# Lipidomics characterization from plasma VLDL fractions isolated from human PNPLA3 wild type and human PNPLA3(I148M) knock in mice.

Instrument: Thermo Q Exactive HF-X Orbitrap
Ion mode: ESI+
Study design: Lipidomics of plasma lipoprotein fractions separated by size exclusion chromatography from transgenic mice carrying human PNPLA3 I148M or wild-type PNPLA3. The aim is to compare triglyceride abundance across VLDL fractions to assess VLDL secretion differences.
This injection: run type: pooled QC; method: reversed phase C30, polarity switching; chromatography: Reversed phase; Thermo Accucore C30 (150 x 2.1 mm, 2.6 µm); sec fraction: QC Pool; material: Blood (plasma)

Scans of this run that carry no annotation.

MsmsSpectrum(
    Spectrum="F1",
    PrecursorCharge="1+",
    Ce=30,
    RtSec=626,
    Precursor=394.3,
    data={51.0: 215, 53.8: 217, 67.2: 279, 68.2: 196, 71.0: 232, 77.3: 245, 84.4: 241, 116.7: 213, 133.3: 218, 133.3: 240, 153.3: 231, 161.2: 199, 166.3: 231, 191.9: 215, 191.9: 212, 197.7: 213, 205.1: 246, 219.2: 223, 222.6: 235, 222.6: 1000, 226.2: 252, 301.5: 276, 313.5: 233, 318.6: 259}
)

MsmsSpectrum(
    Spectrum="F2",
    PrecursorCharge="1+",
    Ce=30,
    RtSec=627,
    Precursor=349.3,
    data={62.9: 383, 62.9: 349, 65.4: 338, 70.9: 398, 70.9: 364, 73.9: 331, 77.2: 355, 83.7: 325, 87.1: 337, 88.5: 387, 91.9: 359, 113.1: 386, 140.6: 369, 142.2: 349, 142.9: 342, 209.8: 364, 224.9: 1000, 237.2: 363, 238.6: 374, 292.4: 361, 336.8: 372}
)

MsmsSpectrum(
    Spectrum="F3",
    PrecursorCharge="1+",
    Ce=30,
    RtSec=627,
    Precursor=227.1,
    data={58.6: 902, 59.2: 909, 61.1: 903, 62.8: 903, 77.3: 896, 80.6: 859, 86.4: 795, 114.9: 859, 118.8: 858, 135.9: 774, 167.2: 1000, 183.4: 920, 195.1: 884}
)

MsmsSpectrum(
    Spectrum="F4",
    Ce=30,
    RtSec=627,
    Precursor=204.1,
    data={51.5: 851, 54.9: 709, 55.3: 889, 56.7: 779, 58.0: 854, 58.7: 673, 61.0: 1000, 61.0: 828, 62.6: 765, 63.1: 874, 65.9: 831, 66.0: 974, 66.9: 805, 68.7: 978, 68.8: 770, 71.5: 800, 71.9: 983, 72.4: 799, 93.3: 897, 130.5: 811, 135.1: 900, 151.8: 833, 164.4: 905, 195.5: 868}
)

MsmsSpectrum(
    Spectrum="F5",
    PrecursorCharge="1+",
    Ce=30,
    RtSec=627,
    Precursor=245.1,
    data={51.7: 535, 62.9: 435, 63.2: 394, 65.4: 372, 65.5: 416, 68.1: 573, 78.0: 455, 80.6: 418, 83.3: 433, 88.8: 554, 113.3: 450, 119.4: 451, 119.5: 492, 134.6: 545, 144.9: 441, 190.7: 487, 202.5: 470, 225.6: 1000, 233.3: 524}
)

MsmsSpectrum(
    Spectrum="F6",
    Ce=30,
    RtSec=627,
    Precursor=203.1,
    data={54.6: 823, 60.1: 757, 62.8: 908, 62.9: 850, 62.9: 810, 65.3: 752, 66.7: 749, 68.3: 878, 70.9: 901, 74.0: 872, 77.1: 956, 84.4: 786, 88.3: 761, 90.5: 789, 97.9: 762, 102.4: 761, 114.0: 743, 129.6: 762, 155.3: 767, 174.4: 1000}
)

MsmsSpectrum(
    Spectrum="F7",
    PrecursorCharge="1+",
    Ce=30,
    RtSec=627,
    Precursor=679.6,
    data={50.2: 334, 50.4: 371, 52.1: 359, 58.0: 324, 59.7: 381, 60.5: 365, 81.6: 498, 100.5: 371, 100.7: 387, 115.0: 418, 126.2: 382, 129.4: 370, 163.7: 430, 166.4: 414, 168.6: 430, 188.3: 377, 224.9: 1000, 273.3: 419, 621.6: 397, 638.6: 531}
)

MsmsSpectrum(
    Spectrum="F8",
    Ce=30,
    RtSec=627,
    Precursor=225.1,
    data={50.3: 858, 50.3: 836, 60.4: 963, 60.5: 984, 61.6: 818, 62.7: 840, 65.3: 888, 78.4: 821, 98.3: 889, 119.2: 1000, 186.4: 1000}
)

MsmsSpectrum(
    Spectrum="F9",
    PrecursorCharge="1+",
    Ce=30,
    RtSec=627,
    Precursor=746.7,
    data={56.5: 499, 58.6: 469, 61.0: 553, 63.3: 509, 71.8: 485, 83.2: 502, 89.1: 585, 91.1: 465, 105.8: 574, 110.2: 545, 119.7: 526, 123.5: 469, 128.7: 467, 135.9: 477, 156.9: 528, 175.7: 510, 233.9: 540, 301.5: 906, 301.5: 1000, 356.3: 565, 467.5: 580, 527.9: 632, 564.6: 576, 579.0: 585}
)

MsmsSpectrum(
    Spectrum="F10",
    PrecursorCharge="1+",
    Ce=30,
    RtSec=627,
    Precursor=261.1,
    data={51.5: 226, 58.3: 208, 61.1: 219, 62.8: 215, 62.9: 301, 65.4: 221, 65.4: 236, 65.5: 222, 75.2: 217, 80.5: 280, 93.1: 259, 97.2: 221, 222.4: 1000, 237.6: 230}
)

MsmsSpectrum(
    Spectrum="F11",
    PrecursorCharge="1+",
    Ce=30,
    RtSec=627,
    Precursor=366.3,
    data={60.3: 379, 62.9: 422, 64.3: 383, 65.4: 414, 65.4: 374, 68.2: 418, 72.2: 402, 73.8: 485, 80.8: 414, 88.4: 409, 89.3: 372, 92.8: 440, 93.5: 421, 157.8: 396, 178.3: 438, 222.8: 1000, 222.8: 971, 263.8: 463, 337.7: 522}
)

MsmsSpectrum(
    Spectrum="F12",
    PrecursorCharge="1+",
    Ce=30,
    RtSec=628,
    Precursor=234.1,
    data={52.6: 413, 57.2: 372, 63.3: 448, 65.8: 468, 66.4: 391, 67.3: 420, 68.1: 462, 68.5: 549, 71.7: 416, 74.7: 476, 78.4: 494, 110.8: 435, 111.3: 409, 116.9: 404, 126.5: 422, 193.4: 449, 223.1: 504, 224.7: 1000}
)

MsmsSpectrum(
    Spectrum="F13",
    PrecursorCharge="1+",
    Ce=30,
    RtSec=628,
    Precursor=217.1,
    data={50.4: 619, 50.7: 661, 63.0: 751, 63.0: 886, 65.5: 783, 68.1: 943, 68.2: 919, 71.0: 1000, 75.4: 719, 80.9: 753, 87.8: 728, 102.3: 678}
)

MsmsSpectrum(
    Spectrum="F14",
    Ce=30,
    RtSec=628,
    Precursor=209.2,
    data={51.8: 769, 52.9: 810, 53.4: 750, 54.2: 780, 58.9: 908, 65.3: 868, 67.0: 853, 68.0: 1000, 100.5: 832, 111.5: 844, 178.4: 834, 197.0: 996}
)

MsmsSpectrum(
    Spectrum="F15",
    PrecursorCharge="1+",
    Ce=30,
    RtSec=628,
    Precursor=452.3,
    data={57.2: 365, 65.3: 413, 65.3: 379, 65.6: 374, 73.2: 367, 74.4: 408, 77.1: 435, 77.2: 445, 88.7: 411, 92.7: 421, 112.6: 399, 141.8: 438, 186.9: 489, 189.9: 391, 225.3: 1000, 312.5: 436, 314.8: 448}
)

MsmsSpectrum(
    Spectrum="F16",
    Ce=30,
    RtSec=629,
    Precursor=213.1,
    data={50.6: 907, 51.4: 833, 65.3: 977, 71.5: 832, 71.6: 1000, 71.6: 991, 74.6: 908, 77.9: 891, 80.0: 955, 84.5: 803, 94.7: 843, 117.0: 920, 121.7: 924, 131.1: 932, 176.7: 953, 178.2: 862}
)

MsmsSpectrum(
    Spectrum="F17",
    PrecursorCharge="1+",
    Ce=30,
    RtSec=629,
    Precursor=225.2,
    data={58.5: 128, 65.6: 156, 68.1: 132, 68.2: 133, 68.3: 141, 68.3: 145, 68.3: 123, 71.1: 136, 74.2: 126, 74.3: 130, 74.3: 128, 78.9: 135, 84.7: 139, 87.9: 148, 88.6: 138, 96.0: 134, 99.0: 146, 102.3: 145, 172.4: 150, 183.1: 147, 199.4: 157, 211.1: 135, 221.1: 1000, 222.8: 142}
)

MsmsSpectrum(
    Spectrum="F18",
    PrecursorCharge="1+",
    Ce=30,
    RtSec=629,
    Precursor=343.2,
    data={61.2: 611, 63.3: 607, 65.3: 598, 65.4: 594, 68.0: 779, 74.0: 591, 77.2: 618, 92.8: 756, 96.3: 532, 97.8: 541, 111.4: 553, 112.1: 553, 134.4: 570, 135.4: 664, 137.1: 581, 149.6: 619, 158.2: 573, 225.7: 1000, 265.4: 654, 268.5: 673, 305.6: 683}
)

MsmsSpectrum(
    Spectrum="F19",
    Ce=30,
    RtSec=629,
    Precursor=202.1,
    data={56.0: 606, 60.4: 811, 62.8: 694, 62.8: 754, 62.8: 782, 62.8: 693, 65.4: 714, 68.1: 834, 75.7: 812, 77.3: 692, 79.2: 809, 92.6: 947, 95.2: 778, 95.7: 802, 97.1: 745, 98.1: 728, 102.1: 717, 108.6: 839, 111.1: 683, 133.5: 1000, 158.6: 827, 160.9: 708, 161.9: 780, 169.2: 674, 188.4: 800}
)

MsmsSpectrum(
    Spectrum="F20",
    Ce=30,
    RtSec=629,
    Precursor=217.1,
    data={57.4: 790, 58.3: 784, 66.0: 902, 66.0: 832, 68.6: 946, 68.7: 758, 71.5: 676, 73.8: 863, 74.5: 903, 75.3: 856, 76.4: 768, 78.0: 1000, 124.8: 761, 134.2: 864, 138.7: 891}
)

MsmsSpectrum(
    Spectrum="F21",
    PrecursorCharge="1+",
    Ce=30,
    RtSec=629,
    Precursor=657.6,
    data={51.8: 411, 55.0: 410, 56.7: 464, 58.0: 415, 60.1: 380, 61.8: 381, 61.8: 379, 65.1: 420, 65.4: 524, 68.1: 524, 68.1: 551, 80.4: 493, 80.8: 510, 84.5: 395, 90.0: 420, 97.3: 471, 131.7: 495, 150.9: 448, 159.9: 446, 160.5: 428, 225.3: 546, 225.3: 1000, 225.9: 447, 279.1: 437, 309.6: 551, 472.0: 568}
)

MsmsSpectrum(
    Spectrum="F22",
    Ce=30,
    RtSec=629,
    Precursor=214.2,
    data={50.8: 753, 58.5: 729, 62.8: 816, 68.1: 836, 68.1: 818, 71.0: 1000, 71.0: 706, 88.4: 753, 88.4: 729, 97.4: 783, 102.1: 698, 119.5: 823, 119.9: 894, 127.4: 785, 128.6: 813, 145.3: 690, 202.1: 750}
)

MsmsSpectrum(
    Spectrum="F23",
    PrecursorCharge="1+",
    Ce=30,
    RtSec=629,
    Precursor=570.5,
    data={53.5: 171, 65.3: 173, 65.4: 180, 65.4: 168, 70.9: 191, 88.5: 202, 90.7: 167, 125.9: 184, 136.0: 150, 157.7: 200, 176.1: 165, 221.8: 1000, 261.8: 177, 301.5: 221, 301.5: 249, 407.4: 180, 421.8: 176, 524.3: 161, 551.9: 186}
)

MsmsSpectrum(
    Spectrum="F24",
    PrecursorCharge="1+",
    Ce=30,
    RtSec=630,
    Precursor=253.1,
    data={60.5: 184, 65.6: 250, 71.0: 219, 71.2: 210, 85.1: 199, 127.6: 231, 144.9: 192, 210.6: 177, 212.7: 204, 220.8: 1000, 220.8: 528, 233.2: 180, 244.6: 163}
)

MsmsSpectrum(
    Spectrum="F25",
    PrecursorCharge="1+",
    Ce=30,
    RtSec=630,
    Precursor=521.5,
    data={61.3: 359, 61.9: 343, 62.8: 400, 65.4: 368, 65.4: 336, 68.0: 566, 68.6: 361, 76.0: 339, 82.5: 335, 84.5: 309, 101.9: 361, 126.8: 358, 194.0: 327, 202.2: 471, 207.1: 388, 225.4: 438, 225.5: 1000, 230.7: 340, 301.5: 429, 490.1: 355}
)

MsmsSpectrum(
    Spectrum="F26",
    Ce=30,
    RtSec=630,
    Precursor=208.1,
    data={54.6: 592, 62.8: 609, 62.8: 615, 62.8: 693, 62.9: 585, 63.2: 604, 65.3: 924, 65.4: 614, 65.4: 643, 67.9: 1000, 71.0: 696, 77.2: 639, 78.9: 624, 83.7: 730, 84.4: 785, 88.5: 662, 95.1: 639, 102.1: 921, 107.8: 670, 108.3: 615, 110.9: 592, 116.9: 617, 172.0: 734, 201.8: 619, 208.0: 619}
)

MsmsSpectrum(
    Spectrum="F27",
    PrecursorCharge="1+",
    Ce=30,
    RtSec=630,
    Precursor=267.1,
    data={51.5: 368, 62.8: 410, 62.8: 385, 62.9: 375, 64.3: 447, 65.4: 382, 65.5: 499, 68.1: 394, 68.1: 393, 68.2: 377, 71.0: 415, 71.1: 448, 77.4: 373, 101.0: 452, 102.3: 374, 109.7: 391, 159.7: 446, 216.0: 385, 224.8: 1000}
)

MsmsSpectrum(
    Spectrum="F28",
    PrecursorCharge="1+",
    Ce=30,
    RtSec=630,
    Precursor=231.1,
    data={58.2: 420, 62.8: 573, 62.9: 530, 63.5: 414, 65.4: 428, 65.4: 429, 68.0: 461, 68.1: 498, 68.5: 490, 84.2: 438, 95.8: 425, 128.7: 549, 214.2: 475, 215.0: 430, 223.9: 621, 223.9: 1000}
)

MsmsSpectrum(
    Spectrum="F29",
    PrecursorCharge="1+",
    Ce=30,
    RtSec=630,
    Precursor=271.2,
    data={55.7: 388, 62.8: 449, 62.8: 385, 65.4: 440, 68.0: 413, 72.0: 380, 73.9: 427, 74.0: 405, 77.1: 432, 119.7: 396, 124.0: 454, 138.4: 371, 214.7: 411, 219.4: 441, 224.9: 1000, 226.8: 430}
)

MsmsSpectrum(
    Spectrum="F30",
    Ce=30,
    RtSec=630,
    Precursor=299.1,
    data={51.3: 268, 52.6: 252, 53.2: 257, 54.1: 280, 56.2: 293, 63.3: 299, 64.3: 291, 68.7: 311, 68.7: 292, 91.2: 330, 107.1: 269, 143.9: 282, 200.5: 286, 223.3: 1000, 223.4: 311}
)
